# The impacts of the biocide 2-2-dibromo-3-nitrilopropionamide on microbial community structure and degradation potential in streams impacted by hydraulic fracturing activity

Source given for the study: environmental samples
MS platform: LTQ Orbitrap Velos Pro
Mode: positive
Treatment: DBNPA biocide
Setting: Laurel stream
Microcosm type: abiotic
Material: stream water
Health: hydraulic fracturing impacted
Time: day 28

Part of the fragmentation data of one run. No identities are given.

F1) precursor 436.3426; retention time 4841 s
strong (>30%): 227.195 336.228 337.232 418.326
medium (5-30%): 209.165 210.149 210.168 211.152 226.192 391.064 391.285 418.110
weak (<5%): 260.054 303.077 310.259 323.258 354.775

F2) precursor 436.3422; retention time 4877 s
strong (>30%): 226.191 336.228 337.232 391.284 418.326
medium (5-30%): 209.165 210.149 210.169 211.152 227.195 389.851 417.323
weak (<5%): 112.043 141.879 163.983 183.171 219.084 286.947 323.690 326.279 353.989 354.912 368.200 375.839 391.204 413.000 431.018

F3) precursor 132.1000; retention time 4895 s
strong (>30%): 88.076
medium (5-30%): 53.058 67.995 70.000 83.046 92.028 105.902 109.010 114.000 114.091 119.995 125.967
weak (<5%): 59.948 65.931

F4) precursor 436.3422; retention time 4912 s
strong (>30%): 227.195 336.228 337.231 391.284 418.325
medium (5-30%): 117.995 131.105 159.864 209.164 210.149 210.168 218.157 226.191 237.912 262.137 297.330 319.278 343.840 364.826 374.205 417.320
weak (<5%): 117.038 120.124 133.880 142.026 213.204 431.458

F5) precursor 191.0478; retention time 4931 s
strong (>30%): 145.990 175.049
medium (5-30%): 116.987 116.996 119.011 129.959 144.982 145.027 163.038
weak (<5%): 52.904 63.957 70.965 90.980 92.074 93.005 120.002 120.980 122.036 123.162 140.911 141.070 147.043 162.957 172.179 182.997

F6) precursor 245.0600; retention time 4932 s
strong (>30%): 171.022 189.033 199.029 199.054 227.060
medium (5-30%): 199.962 217.064
weak (<5%): 103.005 128.084 139.884 147.043 155.999 171.187 174.017 187.153 202.026 202.048 226.830 226.989 227.082 227.973

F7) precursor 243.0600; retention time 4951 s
strong (>30%): 169.027 187.038 197.033 197.058 225.065
medium (5-30%): 215.069 225.977
weak (<5%): 154.003 196.954 197.961 199.038 209.033 224.994 238.973

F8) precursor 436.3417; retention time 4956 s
strong (>30%): 336.228 337.232 391.285
medium (5-30%): 209.165 210.148 210.168 226.191 227.195 337.973 417.321 418.326
weak (<5%): 112.032 119.924 119.971 136.127 211.152 257.754 259.320 301.745 350.048 373.200 389.855 391.206 391.824 398.654 409.439 413.770

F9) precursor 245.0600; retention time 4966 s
strong (>30%): 171.022 189.033 199.029 199.054 227.060
medium (5-30%): 147.043 199.962 217.065
weak (<5%): 69.933 82.952 113.918 124.153 155.999 164.045 166.805 171.185 174.017 187.038 202.049 226.989 227.973 231.078

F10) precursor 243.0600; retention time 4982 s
strong (>30%): 169.027 187.038 197.033 197.058 225.065
medium (5-30%): 215.069 225.977
weak (<5%): 154.004 196.954 197.961 209.034 224.994 238.972

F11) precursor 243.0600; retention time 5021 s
strong (>30%): 169.027 187.038 197.033 197.058 225.065
medium (5-30%): 215.069 224.994 225.977
weak (<5%): 154.003 181.930 196.954 197.961 199.037 209.033 227.936 238.973

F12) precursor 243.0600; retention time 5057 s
strong (>30%): 169.027 187.038 197.033 197.058 225.065
medium (5-30%): 196.953 197.961 215.069 224.993 225.977
weak (<5%): 55.905 79.979 84.049 131.936 136.006 154.004 163.084 179.101 199.038 216.214 228.214
